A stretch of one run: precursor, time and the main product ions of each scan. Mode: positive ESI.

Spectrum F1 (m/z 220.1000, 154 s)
93.0577 (rel. 13.3); 93.0621 (rel. 11.3); 97.0387 (rel. 11.8); 119.0527 (rel. 9.5); 120.0435 (rel. 9.7); 136.0632 (rel. 8.0); 138.0551 (rel. 100.0); 139.0572 (rel. 17.9); 146.0981 (rel. 8.4); 147.0428 (rel. 7.0); 159.0981 (rel. 12.2); 159.1173 (rel. 11.4); 174.1347 (rel. 12.0); 186.0877 (rel. 15.2)

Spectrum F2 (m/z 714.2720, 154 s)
97.0358 (rel. 3.5); 114.0535 (rel. 4.0); 214.1362 (rel. 4.7); 214.1460 (rel. 15.5); 232.1564 (rel. 10.4); 256.1632 (rel. 3.3); 346.1870 (rel. 10.2); 393.1347 (rel. 3.2); 562.0925 (rel. 3.2); 696.2659 (rel. 100.0); 697.2473 (rel. 4.4); 697.2702 (rel. 7.3); 697.2928 (rel. 5.1); 714.2768 (rel. 70.0)

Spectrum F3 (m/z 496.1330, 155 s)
200.1117 (rel. 13.9); 214.1373 (rel. 24.2); 214.1486 (rel. 59.1); 215.1464 (rel. 12.1); 232.1592 (rel. 31.8); 263.0891 (rel. 10.4); 273.1024 (rel. 13.6); 349.1152 (rel. 14.6); 363.1670 (rel. 9.4); 367.1132 (rel. 100.0); 367.1401 (rel. 10.2); 368.1215 (rel. 29.7); 454.7722 (rel. 9.4); 478.2269 (rel. 26.8)

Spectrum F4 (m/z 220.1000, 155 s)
93.0524 (rel. 12.0); 93.0617 (rel. 38.7); 109.0077 (rel. 11.0); 117.0741 (rel. 11.3); 120.0410 (rel. 11.6); 120.0540 (rel. 20.5); 121.0852 (rel. 12.0); 138.0521 (rel. 100.0); 138.0604 (rel. 96.2); 139.0615 (rel. 51.3); 159.1013 (rel. 35.2); 160.1129 (rel. 14.2); 161.1370 (rel. 20.8); 174.1282 (rel. 13.2)

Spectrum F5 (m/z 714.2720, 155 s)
144.0644 (rel. 7.1); 178.1201 (rel. 8.4); 214.1427 (rel. 24.3); 214.1502 (rel. 27.6); 232.1545 (rel. 10.3); 401.0680 (rel. 5.9); 530.7008 (rel. 5.9); 538.2484 (rel. 5.0); 563.2986 (rel. 5.4); 606.0690 (rel. 5.0); 696.2630 (rel. 100.0); 696.2887 (rel. 56.1); 697.2756 (rel. 87.2); 698.1632 (rel. 8.8)

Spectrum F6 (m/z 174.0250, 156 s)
91.0495 (rel. 9.8); 101.0480 (rel. 6.4); 102.0383 (rel. 55.2); 103.0389 (rel. 8.3); 104.0577 (rel. 21.6); 119.0873 (rel. 7.3); 120.0888 (rel. 6.9); 129.0363 (rel. 39.7); 130.0277 (rel. 100.0); 130.0349 (rel. 48.4); 130.0650 (rel. 9.6); 131.0306 (rel. 24.0); 131.0389 (rel. 8.9); 133.0279 (rel. 8.7)

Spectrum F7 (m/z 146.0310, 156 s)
65.0397 (rel. 29.4); 77.0389 (rel. 72.8); 91.0488 (rel. 62.5); 91.0573 (rel. 63.0); 92.0563 (rel. 33.1); 101.0418 (rel. 100.0); 104.0502 (rel. 89.3); 104.0652 (rel. 24.3); 117.0566 (rel. 60.3); 118.0649 (rel. 91.1); 128.0542 (rel. 37.4); 128.0602 (rel. 53.0); 130.0629 (rel. 27.2); 132.0609 (rel. 27.9)

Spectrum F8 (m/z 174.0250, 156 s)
82.0354 (rel. 5.4); 91.0540 (rel. 4.8); 91.0600 (rel. 11.5); 102.0264 (rel. 8.7); 102.0357 (rel. 40.6); 105.0388 (rel. 5.9); 129.0340 (rel. 25.0); 129.0401 (rel. 9.5); 130.0253 (rel. 42.2); 130.0320 (rel. 100.0); 131.0305 (rel. 12.6); 145.0638 (rel. 5.9); 147.0409 (rel. 18.9); 147.0547 (rel. 5.7)

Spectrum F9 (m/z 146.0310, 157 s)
63.0242 (rel. 21.6); 77.0401 (rel. 44.1); 90.0470 (rel. 23.5); 91.0548 (rel. 44.6); 91.0616 (rel. 18.2); 92.0570 (rel. 37.6); 101.0370 (rel. 21.1); 101.0423 (rel. 15.5); 104.0513 (rel. 24.5); 116.0491 (rel. 27.2); 117.0598 (rel. 41.3); 118.0640 (rel. 100.0); 128.0503 (rel. 50.4); 130.0623 (rel. 22.1)

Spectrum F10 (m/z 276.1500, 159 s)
88.0422 (rel. 13.8); 96.0451 (rel. 32.2); 98.0617 (rel. 34.4); 99.0442 (rel. 30.2); 99.0504 (rel. 23.9); 114.1057 (rel. 14.9); 117.0545 (rel. 37.9); 119.0483 (rel. 13.2); 147.0443 (rel. 100.0); 147.0538 (rel. 16.3); 158.0837 (rel. 18.2); 216.1616 (rel. 24.2); 240.1640 (rel. 11.9); 259.1174 (rel. 17.7)

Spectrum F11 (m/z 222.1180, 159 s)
121.0921 (rel. 17.9); 122.1013 (rel. 3.3); 146.0911 (rel. 3.1); 146.0964 (rel. 7.9); 147.1076 (rel. 4.1); 160.1084 (rel. 11.3); 160.1197 (rel. 14.1); 162.1266 (rel. 100.0); 163.1333 (rel. 9.2); 163.1439 (rel. 3.5); 164.1017 (rel. 6.5); 164.1129 (rel. 14.8); 186.1337 (rel. 4.2); 204.1361 (rel. 3.8)

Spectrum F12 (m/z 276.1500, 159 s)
96.0449 (rel. 26.1); 98.0604 (rel. 21.3); 98.0665 (rel. 19.7); 99.0460 (rel. 100.0); 117.0518 (rel. 34.8); 117.0573 (rel. 65.4); 134.0848 (rel. 25.0); 140.0760 (rel. 23.7); 147.0495 (rel. 56.3); 158.0794 (rel. 35.3); 158.9908 (rel. 26.2); 194.1035 (rel. 54.0); 216.1622 (rel. 36.3); 258.1724 (rel. 35.3)

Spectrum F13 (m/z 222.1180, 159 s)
93.0479 (rel. 3.2); 94.0289 (rel. 4.5); 121.0883 (rel. 19.4); 146.0978 (rel. 14.7); 147.1043 (rel. 5.6); 160.1143 (rel. 31.3); 161.1178 (rel. 8.8); 162.1279 (rel. 100.0); 163.1265 (rel. 5.2); 163.1353 (rel. 6.2); 164.1068 (rel. 12.0); 164.1177 (rel. 3.5); 165.1177 (rel. 3.6); 204.1371 (rel. 7.1)

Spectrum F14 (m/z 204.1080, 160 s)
105.0655 (rel. 3.3); 121.0744 (rel. 3.5); 122.0646 (rel. 3.4); 122.0877 (rel. 6.6); 122.0981 (rel. 5.0); 132.0848 (rel. 3.8); 145.0937 (rel. 6.8); 146.0953 (rel. 28.4); 147.1014 (rel. 10.7); 160.1128 (rel. 60.7); 161.1148 (rel. 14.7); 162.1290 (rel. 100.0); 163.1350 (rel. 17.5); 164.0672 (rel. 3.5)

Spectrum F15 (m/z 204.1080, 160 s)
91.0559 (rel. 7.0); 121.0958 (rel. 17.8); 122.0616 (rel. 5.5); 123.0428 (rel. 4.4); 130.1018 (rel. 6.5); 145.0954 (rel. 14.4); 146.0946 (rel. 21.2); 146.1029 (rel. 15.5); 147.1037 (rel. 10.5); 160.1140 (rel. 79.1); 161.0863 (rel. 6.2); 161.1137 (rel. 6.8); 162.1294 (rel. 100.0); 188.1547 (rel. 4.6)

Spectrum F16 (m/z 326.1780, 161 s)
68.0518 (rel. 20.0); 70.0664 (rel. 36.5); 86.1012 (rel. 11.4); 116.0698 (rel. 21.4); 117.0807 (rel. 13.9); 159.9583 (rel. 18.4); 174.1178 (rel. 26.4); 203.1007 (rel. 10.3); 213.1232 (rel. 100.0); 226.8856 (rel. 15.9); 257.0112 (rel. 14.2); 271.1068 (rel. 12.8); 309.0979 (rel. 12.0); 310.1685 (rel. 11.7)

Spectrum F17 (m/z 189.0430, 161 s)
75.0294 (rel. 15.4); 81.0715 (rel. 5.6); 89.0407 (rel. 8.3); 108.0752 (rel. 8.5); 116.0491 (rel. 38.7); 128.0504 (rel. 27.3); 132.0853 (rel. 5.1); 134.1011 (rel. 6.7); 144.0459 (rel. 100.0); 160.1148 (rel. 5.8); 172.0372 (rel. 10.3); 172.0445 (rel. 6.0); 174.0975 (rel. 5.4); 187.1232 (rel. 5.4)

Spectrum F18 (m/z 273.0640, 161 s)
79.0579 (rel. 9.7); 92.0507 (rel. 11.6); 107.0591 (rel. 13.6); 114.0935 (rel. 27.2); 115.0801 (rel. 21.4); 129.0756 (rel. 12.3); 150.0601 (rel. 13.6); 158.0832 (rel. 13.3); 160.1030 (rel. 24.6); 170.9947 (rel. 10.4); 176.1529 (rel. 14.6); 215.0596 (rel. 100.0); 216.0575 (rel. 13.3); 244.1699 (rel. 22.3)

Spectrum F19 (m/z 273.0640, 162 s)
114.0902 (rel. 43.9); 115.0832 (rel. 22.4); 131.0888 (rel. 21.1); 132.1032 (rel. 21.5); 135.0882 (rel. 26.2); 142.1213 (rel. 20.2); 169.0508 (rel. 56.5); 173.0681 (rel. 26.6); 196.1195 (rel. 27.0); 196.1319 (rel. 24.5); 201.1001 (rel. 18.1); 215.0551 (rel. 100.0); 215.0680 (rel. 31.7); 216.0730 (rel. 23.6)

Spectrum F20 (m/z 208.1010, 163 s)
82.0698 (rel. 6.5); 83.0660 (rel. 11.8); 84.9610 (rel. 100.0); 107.0826 (rel. 7.5); 108.0451 (rel. 29.0); 111.0550 (rel. 6.1); 123.0972 (rel. 7.7); 123.1040 (rel. 8.8); 125.9923 (rel. 6.6); 127.0504 (rel. 30.9); 128.0431 (rel. 8.0); 133.0607 (rel. 8.3); 134.0959 (rel. 6.3); 148.1149 (rel. 8.5)

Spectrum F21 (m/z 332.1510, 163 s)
84.0841 (rel. 13.1); 102.0528 (rel. 34.1); 128.0744 (rel. 14.8); 132.1023 (rel. 20.2); 142.0890 (rel. 41.5); 142.0975 (rel. 61.5); 143.0058 (rel. 22.0); 155.0793 (rel. 24.3); 169.1051 (rel. 17.2); 173.0948 (rel. 25.9); 186.1167 (rel. 15.7); 187.1041 (rel. 100.0); 187.1138 (rel. 50.5); 244.1424 (rel. 14.0)

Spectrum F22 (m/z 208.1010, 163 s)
67.0501 (rel. 8.3); 80.0523 (rel. 7.6); 84.9597 (rel. 100.0); 104.9592 (rel. 8.3); 108.0406 (rel. 9.3); 108.0469 (rel. 16.4); 120.9526 (rel. 11.1); 121.0891 (rel. 14.9); 122.9687 (rel. 8.6); 127.0488 (rel. 30.1); 127.0554 (rel. 13.0); 148.1096 (rel. 11.6); 162.1312 (rel. 14.6); 167.0905 (rel. 7.6)

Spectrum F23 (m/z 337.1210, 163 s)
83.0918 (rel. 9.1); 100.1117 (rel. 46.2); 129.1185 (rel. 7.6); 143.0902 (rel. 8.7); 173.0261 (rel. 100.0); 190.0486 (rel. 12.4); 191.0341 (rel. 26.2); 223.1289 (rel. 9.3); 230.0901 (rel. 7.2); 258.0874 (rel. 7.9); 259.1067 (rel. 10.9); 274.1227 (rel. 8.7); 285.0854 (rel. 8.4); 319.1390 (rel. 20.8)

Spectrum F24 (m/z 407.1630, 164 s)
72.9267 (rel. 64.6); 111.0498 (rel. 70.8); 117.0757 (rel. 56.9); 118.0747 (rel. 46.2); 210.1523 (rel. 46.2); 212.1336 (rel. 70.8); 232.0977 (rel. 46.2); 259.1289 (rel. 43.1); 262.1588 (rel. 100.0); 263.1458 (rel. 97.0); 309.1891 (rel. 55.4); 324.0830 (rel. 64.6); 327.1150 (rel. 95.4); 328.0893 (rel. 55.4)

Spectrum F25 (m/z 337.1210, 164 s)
83.0650 (rel. 13.3); 100.1123 (rel. 29.9); 129.1144 (rel. 40.8); 129.1214 (rel. 10.1); 155.0979 (rel. 15.4); 173.0204 (rel. 66.2); 173.0280 (rel. 100.0); 174.0369 (rel. 9.7); 176.0747 (rel. 10.1); 191.0337 (rel. 30.1); 258.1427 (rel. 13.8); 285.0938 (rel. 12.9); 301.1314 (rel. 19.9); 319.1442 (rel. 38.2)

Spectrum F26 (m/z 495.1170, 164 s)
110.9771 (rel. 15.6); 187.0241 (rel. 12.0); 213.0125 (rel. 15.8); 213.0219 (rel. 20.1); 231.0230 (rel. 27.5); 245.0285 (rel. 59.7); 245.0435 (rel. 45.8); 263.1546 (rel. 13.0); 267.0214 (rel. 19.3); 271.0590 (rel. 12.0); 289.0645 (rel. 100.0); 321.0826 (rel. 21.9); 321.0949 (rel. 18.2); 343.0417 (rel. 18.2)

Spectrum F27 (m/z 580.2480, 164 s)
104.0566 (rel. 96.1); 146.0929 (rel. 37.3); 195.0831 (rel. 33.3); 203.1022 (rel. 100.0); 229.1668 (rel. 39.2); 289.0684 (rel. 43.1); 320.0552 (rel. 48.0); 354.1877 (rel. 43.1); 375.0121 (rel. 66.7); 375.0281 (rel. 46.1); 397.0532 (rel. 33.3); 413.1216 (rel. 34.3); 510.5549 (rel. 39.2); 580.2543 (rel. 50.0)

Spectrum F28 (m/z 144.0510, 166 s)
77.0419 (rel. 21.3); 78.0419 (rel. 6.5); 84.9584 (rel. 5.9); 90.0461 (rel. 8.6); 91.0564 (rel. 18.2); 115.0553 (rel. 100.0); 117.0610 (rel. 38.1); 117.0715 (rel. 27.4); 118.0657 (rel. 13.7); 118.0733 (rel. 6.3); 127.0536 (rel. 83.8); 128.0493 (rel. 6.7); 128.0542 (rel. 17.0); 128.0632 (rel. 6.1)

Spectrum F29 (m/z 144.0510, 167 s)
91.0625 (rel. 47.6); 103.0506 (rel. 36.5); 103.0542 (rel. 67.0); 115.0546 (rel. 100.0); 116.0642 (rel. 53.1); 117.0528 (rel. 46.5); 117.0594 (rel. 51.3); 117.0665 (rel. 75.3); 117.0737 (rel. 36.1); 127.0427 (rel. 35.5); 127.0534 (rel. 75.2); 127.0605 (rel. 76.4); 128.0481 (rel. 91.9); 128.0578 (rel. 28.5)

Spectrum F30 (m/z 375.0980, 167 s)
132.0624 (rel. 17.7); 171.0973 (rel. 16.2); 175.0603 (rel. 33.4); 192.0644 (rel. 18.7); 211.0059 (rel. 25.1); 231.0766 (rel. 31.7); 231.0878 (rel. 52.4); 232.1597 (rel. 21.1); 240.0533 (rel. 31.0); 313.1250 (rel. 100.0); 313.1428 (rel. 34.9); 315.1058 (rel. 30.0); 329.0826 (rel. 20.7); 333.0852 (rel. 19.2)

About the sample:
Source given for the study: cover crops
Preparation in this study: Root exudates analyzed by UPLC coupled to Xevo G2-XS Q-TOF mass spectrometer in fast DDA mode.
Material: root exudate
Data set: CoverCrop RootExudates LCMS/MS DDA
Repository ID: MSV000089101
